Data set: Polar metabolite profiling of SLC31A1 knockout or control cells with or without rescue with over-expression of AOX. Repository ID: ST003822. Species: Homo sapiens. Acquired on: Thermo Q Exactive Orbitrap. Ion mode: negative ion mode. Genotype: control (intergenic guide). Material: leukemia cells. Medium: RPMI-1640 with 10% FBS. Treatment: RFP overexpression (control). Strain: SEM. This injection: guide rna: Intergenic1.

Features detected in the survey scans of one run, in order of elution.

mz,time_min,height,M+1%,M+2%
137.036,6.67,2.0e5,-,-
229.992,6.67,1.3e5,-,-
399.965,6.68,1.6e5,-,-
168.984,6.69,2.0e5,-,-
372.958,6.69,1.4e5,-,-
121.030,6.71,1.0e6,-,-
394.755,6.71,8.4e5,-,-
129.056,6.71,2.3e5,-,-
277.009,6.71,2.2e5,-,-
277.976,6.71,2.2e5,-,-
256.974,6.71,1.7e5,-,-
394.897,6.73,6.3e5,-,-
395.051,6.73,4.5e5,-,-
584.977,6.74,5.0e5,-,-
87.997,6.74,4.2e5,-,-
108.003,6.74,2.7e5,-,-
230.982,6.74,2.1e5,-,-
568.984,6.76,1.1e5,-,-
112.988,6.76,6.1e5,-,-
143.108,6.76,4.3e5,-,-
200.998,6.76,2.3e5,-,-
316.040,6.76,2.1e5,-,-
171.103,6.76,1.3e5,-,-
153.992,6.79,5.5e5,-,-
154.963,6.79,3.5e5,-,-
115.040,6.79,2.9e5,-,-
396.936,6.79,2.0e5,-,-
291.036,6.79,1.9e5,-,-
143.072,6.79,1.8e5,-,-
586.010,6.79,1.4e5,-,-
88.107,6.79,1.4e5,-,-
189.004,6.79,9.6e4,-,-
129.039,6.81,8.5e5,-,-
137.105,6.81,2.1e5,-,-
761.972,6.81,2.0e5,-,-
288.975,6.81,1.7e5,-,-
301.057,6.81,1.4e5,-,-
657.038,6.81,1.3e5,-,-
247.063,6.83,1.0e6,-,-
291.053,6.83,4.2e5,-,-
246.067,6.83,1.7e5,-,-
334.050,6.83,1.4e5,-,-
203.037,6.84,1.2e6,-,-
247.027,6.84,3.4e5,-,-
124.994,6.84,3.0e5,-,-
152.083,6.84,2.8e5,-,-
109.041,6.84,2.7e5,-,-
417.069,6.84,2.3e5,-,-
220.083,6.84,1.7e5,-,-
103.040,6.84,1.5e5,-,-
335.063,6.86,1.2e6,-,-
146.046,6.86,1.3e6,-,-
142.015,6.86,1.2e6,-,-
153.067,6.86,1.2e6,-,-
333.047,6.86,1.1e6,-,-
120.999,6.86,9.8e5,-,-
163.061,6.86,8.0e5,-,-
165.997,6.86,7.5e5,-,-
760.970,6.86,5.3e5,-,-
124.004,6.86,4.6e5,-,-
318.052,6.86,4.5e5,-,-
159.011,6.86,4.4e5,-,-
286.920,6.86,3.7e5,-,-
289.056,6.86,3.2e5,-,-
126.905,6.86,3.1e5,-,-
304.068,6.86,2.4e5,-,-
362.043,6.86,1.7e5,-,-
313.057,6.86,1.6e5,-,-
229.083,6.86,1.6e5,-,-
322.997,6.86,1.5e5,-,-
389.053,6.86,1.3e5,-,-
556.983,6.86,1.3e5,-,-
292.011,6.86,1.3e5,-,-
289.037,6.86,1.2e5,-,-
232.006,6.86,8.2e4,-,-
319.049,6.88,1.5e6,10,-
321.002,6.88,1.3e6,-,-
275.041,6.88,7.4e5,-,-
363.039,6.88,7.1e5,-,-
594.979,6.88,3.0e5,-,-
235.046,6.88,2.3e5,-,-
361.023,6.88,2.0e5,-,-
274.025,6.88,1.6e5,-,-
258.003,6.88,1.0e5,-,-
275.022,6.89,6.1e5,-,-
135.057,6.89,4.5e5,-,-
76.012,6.89,2.8e5,-,-
203.020,6.89,2.5e5,-,-
593.960,6.89,2.5e5,-,-
379.979,6.89,2.5e5,-,-
169.062,6.89,2.4e5,-,-
110.025,6.89,1.9e5,-,-
353.036,6.89,1.9e5,-,-
271.058,6.89,1.9e5,-,-
154.070,6.89,1.8e5,-,-
139.005,6.89,1.7e5,-,-
439.045,6.89,1.3e5,-,-
125.002,6.89,1.3e5,-,-
381.970,6.89,1.2e5,-,-
377.054,6.89,1.1e5,-,-
154.049,6.89,1.1e5,-,-
315.072,6.89,1.0e5,-,-
256.047,6.89,9.4e4,-,-
91.249,6.89,9.3e4,-,-
165.067,6.91,1.1e6,-,-
287.041,6.91,6.4e5,-,-
151.051,6.91,6.0e5,-,-
120.038,6.91,5.8e5,-,-
116.035,6.91,5.2e5,-,-
123.056,6.91,4.1e5,-,-
90.028,6.91,2.3e5,-,-
555.023,6.91,2.0e5,-,-
294.994,6.91,1.6e5,-,-
203.056,6.91,1.6e5,-,-
122.007,6.91,1.5e5,-,-
151.026,6.91,1.2e5,-,-
143.018,6.91,1.1e5,-,-
112.041,6.91,1.1e5,-,-
557.021,6.93,1.1e5,-,-
373.022,6.93,7.2e4,-,-
116.072,6.94,1.2e6,-,-
390.037,6.94,8.7e5,-,-
319.068,6.94,5.2e5,16,-
241.021,6.94,4.4e5,-,-
169.014,6.94,3.1e5,-,-
377.073,6.94,3.0e5,-,-
141.019,6.94,2.6e5,-,-
108.004,6.94,2.3e5,-,-
307.067,6.94,2.1e5,-,-
335.017,6.94,2.1e5,-,-
359.062,6.94,2.0e5,-,-
336.066,6.94,1.9e5,-,-
139.999,6.94,1.8e5,-,-
385.053,6.94,1.6e5,-,-
280.104,6.94,1.3e5,-,-
256.237,6.94,1.3e5,-,-
276.044,6.94,1.3e5,-,-
157.051,6.94,1.1e5,-,-
393.037,6.96,1.2e5,-,-
192.023,6.96,1.4e6,19,-
142.999,6.96,1.3e6,-,-
122.086,6.96,8.4e5,-,-
152.996,6.96,3.7e5,-,-
137.036,6.96,2.4e5,-,-
409.044,6.96,2.0e5,-,-
405.069,6.96,1.8e5,-,-
205.036,6.96,1.7e5,-,-
320.063,6.96,1.6e5,-,-
129.056,6.96,1.5e5,-,-
378.989,6.96,1.2e5,-,-
495.063,6.96,1.1e5,-,-
145.051,6.96,9.3e4,-,-
124.988,6.96,8.9e4,-,-
270.042,6.96,8.8e4,-,-
608.979,6.98,7.1e4,-,-
273.026,6.98,7.0e4,-,-
289.029,6.99,1.1e6,14,-
85.030,6.99,1.0e6,-,-
384.051,6.99,5.5e5,-,-
273.073,6.99,5.1e5,-,-
189.041,6.99,3.7e5,-,-
315.036,6.99,2.5e5,-,-
245.039,6.99,2.4e5,-,-
234.034,6.99,2.4e5,-,-
171.139,6.99,1.8e5,-,-
364.973,6.99,1.7e5,-,-
146.025,6.99,1.7e5,-,-
385.089,6.99,1.6e5,-,-
503.050,6.99,1.4e5,-,-
148.033,6.99,1.2e5,-,-
465.101,6.99,1.1e5,-,-
111.020,6.99,1.1e5,-,-
465.070,6.99,1.0e5,-,-
405.028,6.99,9.7e4,-,-
343.031,6.99,8.1e4,-,-
319.988,6.99,7.7e4,-,-
223.046,6.99,7.2e4,-,-
317.052,7.01,1.8e5,-,-
305.052,7.01,7.6e5,-,-
71.014,7.01,4.6e5,-,-
207.051,7.01,4.4e5,-,-
219.051,7.01,3.6e5,-,-
431.095,7.01,1.8e5,-,-
137.025,7.01,1.5e5,-,-
343.067,7.01,1.5e5,-,-
251.077,7.01,1.4e5,-,-
114.020,7.01,1.4e5,-,-
273.062,7.01,1.3e5,-,-
221.067,7.01,1.2e5,-,-
118.030,7.01,1.1e5,-,-
274.076,7.01,1.1e5,-,-
171.067,7.01,1.1e5,-,-
329.052,7.01,1.0e5,-,-
125.007,7.01,9.5e4,-,-
254.015,7.01,8.9e4,-,-
239.020,7.01,8.6e4,-,-
211.025,7.01,7.8e4,-,-
390.077,7.01,7.4e4,-,-
109.030,7.01,6.9e4,-,-
353.008,7.01,6.8e4,-,-
365.031,7.03,2.2e5,-,-
389.090,7.03,1.4e5,-,-
298.003,7.03,8.5e4,-,-
229.959,7.03,7.6e4,-,-
380.987,7.04,1.2e6,18,-
161.009,7.04,1.1e6,-,-
265.057,7.04,1.0e6,-,-
231.051,7.04,6.2e5,-,-
215.020,7.04,4.9e5,-,-
275.997,7.04,3.8e5,-,-
275.004,7.04,3.7e5,-,-
334.023,7.04,3.6e5,-,-
193.036,7.04,3.6e5,-,-
365.037,7.04,3.1e5,-,-
397.042,7.04,3.0e5,-,-
199.025,7.04,2.8e5,-,-
182.995,7.04,2.8e5,-,-
271.046,7.04,2.5e5,-,-
201.088,7.04,2.4e5,-,-
322.005,7.04,2.4e5,-,-
98.025,7.04,2.3e5,-,-
136.041,7.04,2.0e5,-,-
72.993,7.04,2.0e5,-,-
349.078,7.04,1.8e5,-,-
200.057,7.04,1.8e5,-,-
219.015,7.04,1.5e5,-,-
112.999,7.04,1.1e5,-,-
356.111,7.04,7.1e4,-,-
245.030,7.06,3.2e5,-,-
463.082,7.06,8.4e4,-,-
217.036,7.06,6.8e5,-,-
150.002,7.06,4.0e5,-,-
167.005,7.06,2.8e5,-,-
115.059,7.06,2.5e5,-,-
159.030,7.06,2.4e5,-,-
197.031,7.06,1.8e5,-,-
213.041,7.06,1.6e5,-,-
227.202,7.06,1.4e5,-,-
152.036,7.06,1.3e5,-,-
123.015,7.06,1.1e5,-,-
433.063,7.06,1.1e5,-,-
266.060,7.06,1.0e5,-,-
232.006,7.06,9.6e4,-,-
124.040,7.06,9.6e4,-,-
228.997,7.06,9.2e4,-,-
274.481,7.06,8.7e4,-,-
154.047,7.06,8.2e4,-,-
535.111,7.06,7.4e4,-,-
230.011,7.08,8.8e5,-,-
255.063,7.08,2.5e5,-,-
113.024,7.09,6.2e5,-,-
263.066,7.09,5.3e5,-,-
369.003,7.09,2.2e5,-,-
237.062,7.09,2.1e5,-,-
115.076,7.09,1.6e5,-,-
197.996,7.09,1.4e5,-,-
375.057,7.09,1.1e5,-,-
198.986,7.09,1.1e5,-,-
112.040,7.09,1.0e5,-,-
423.080,7.09,9.8e4,-,-
493.064,7.09,9.8e4,-,-
200.986,7.09,7.9e4,-,-
431.065,7.09,7.9e4,-,-
228.051,7.09,7.2e4,-,-
477.070,7.09,6.9e4,-,-
243.051,7.11,8.2e5,-,-
351.012,7.11,4.6e5,29,-
287.058,7.11,4.0e5,-,-
261.091,7.11,1.1e5,-,-
261.085,7.11,9.4e4,-,-
120.070,7.11,6.1e5,-,-
172.033,7.11,5.8e5,-,-
242.029,7.11,3.7e5,20,-
143.035,7.11,2.3e5,-,-
155.035,7.11,1.4e5,-,-
87.045,7.11,1.2e5,-,-
241.036,7.11,1.1e5,-,-
142.051,7.11,9.3e4,-,-
197.046,7.11,7.4e4,-,-
305.033,7.14,1.4e6,12,-
293.052,7.14,1.4e6,-,-
201.041,7.14,9.4e5,-,-
141.020,7.14,6.4e5,-,-
453.089,7.14,6.3e5,28,-
153.020,7.14,6.2e5,-,-
460.078,7.14,4.7e5,-,-
304.038,7.14,3.6e5,-,-
189.021,7.14,3.4e5,-,-
183.030,7.14,3.4e5,-,-
183.988,7.14,2.1e5,-,-
221.031,7.14,2.1e5,-,-
166.015,7.14,1.7e5,-,-
225.041,7.14,1.4e5,-,-
286.062,7.14,1.3e5,-,-
96.009,7.14,1.3e5,-,-
382.983,7.14,1.1e5,-,-
191.029,7.14,1.1e5,-,-
244.055,7.14,1.1e5,-,-
485.078,7.14,9.9e4,-,-
130.999,7.14,9.3e4,-,-
563.107,7.14,9.2e4,19,-
239.020,7.14,8.6e4,-,-
197.994,7.14,8.6e4,-,-
201.982,7.14,8.4e4,-,-
188.025,7.14,7.5e4,-,-
280.983,7.14,7.2e4,-,-
283.046,7.14,6.8e4,-,-
127.004,7.16,7.0e5,-,-
151.061,7.16,3.1e5,-,-
144.030,7.16,2.0e5,-,-
108.004,7.16,1.9e5,-,-
288.918,7.16,1.8e5,-,-
197.977,7.16,1.2e5,-,-
164.028,7.16,9.7e4,-,-
233.067,7.16,9.1e4,-,-
151.994,7.16,7.4e4,-,-
475.070,7.18,7.6e4,-,-
125.024,7.19,2.5e5,-,-
532.120,7.19,1.9e5,-,-
187.098,7.19,1.5e5,-,-
259.046,7.21,7.3e5,-,-
297.047,7.21,3.2e5,-,-
214.036,7.21,2.1e5,-,-
469.084,7.21,1.7e5,-,-
171.103,7.21,1.3e5,-,-
126.020,7.21,1.3e5,-,-
279.036,7.21,1.2e5,-,-
105.048,7.21,1.1e5,-,-
471.100,7.21,1.0e5,-,-
242.177,7.21,1.0e5,-,-
154.996,7.21,9.3e4,-,-
112.012,7.21,7.4e4,-,-
487.095,7.23,3.0e5,22,-
479.085,7.23,2.5e5,-,-
406.044,7.23,1.4e5,-,-
545.113,7.23,1.0e5,30,-
127.004,7.24,8.1e5,-,-
187.025,7.24,5.1e5,-,-
368.011,7.24,4.0e5,-,-
374.079,7.24,3.2e5,-,-
476.086,7.24,2.8e5,-,-
107.024,7.24,2.4e5,-,-
283.264,7.24,2.2e5,-,-
425.058,7.24,1.9e5,-,-
199.991,7.24,1.5e5,-,-
260.054,7.24,1.5e5,-,-
245.078,7.24,1.2e5,-,-
272.041,7.24,7.4e4,-,-
264.070,7.24,6.9e4,-,-
106.023,7.26,1.0e6,-,-
345.084,7.26,3.2e5,20,-
294.055,7.26,1.9e5,-,-
127.040,7.26,1.5e5,-,-
139.051,7.26,1.4e5,-,-
161.036,7.26,1.3e5,-,-
104.991,7.26,1.2e5,-,-
189.091,7.26,1.1e5,-,-
276.073,7.26,1.1e5,-,-
170.046,7.26,1.0e5,-,-
124.040,7.26,8.7e4,-,-
185.112,7.26,7.9e4,-,-
123.015,7.26,7.6e4,-,-
185.046,7.26,7.1e4,-,-
218.036,7.29,9.9e5,-,-
531.117,7.29,7.4e5,-,-
170.994,7.29,4.0e5,-,-
530.121,7.29,1.9e5,-,-
181.070,7.29,1.8e5,-,-
216.015,7.29,1.4e5,-,-
393.068,7.29,1.4e5,-,-
475.090,7.29,1.3e5,-,-
145.051,7.29,1.2e5,-,-
449.057,7.29,1.2e5,-,-
347.062,7.29,1.0e5,-,-
251.041,7.29,9.5e4,-,-
477.091,7.29,7.4e4,-,-
503.086,7.29,6.9e4,-,-
375.075,7.30,1.4e6,14,-
278.060,7.30,7.0e4,-,-
206.031,7.31,1.4e6,-,-
257.031,7.31,1.3e6,-,-
164.989,7.31,4.9e5,-,-
182.094,7.31,2.5e5,-,-
301.069,7.31,2.2e5,-,-
105.023,7.31,2.0e5,-,-
458.903,7.31,1.3e5,-,-
253.003,7.31,1.2e5,-,-
105.048,7.31,1.1e5,-,-
118.015,7.31,1.1e5,-,-
150.067,7.31,9.1e4,-,-
84.009,7.31,8.4e4,-,-
478.090,7.31,8.3e4,-,-
279.073,7.31,7.9e4,-,-
460.902,7.31,7.8e4,-,-
225.004,7.31,6.9e4,-,-
320.044,7.33,2.1e5,-,-
166.054,7.33,1.7e5,-,-
258.034,7.33,1.4e5,-,-
784.156,7.33,1.2e5,-,-
330.047,7.36,2.0e5,-,-
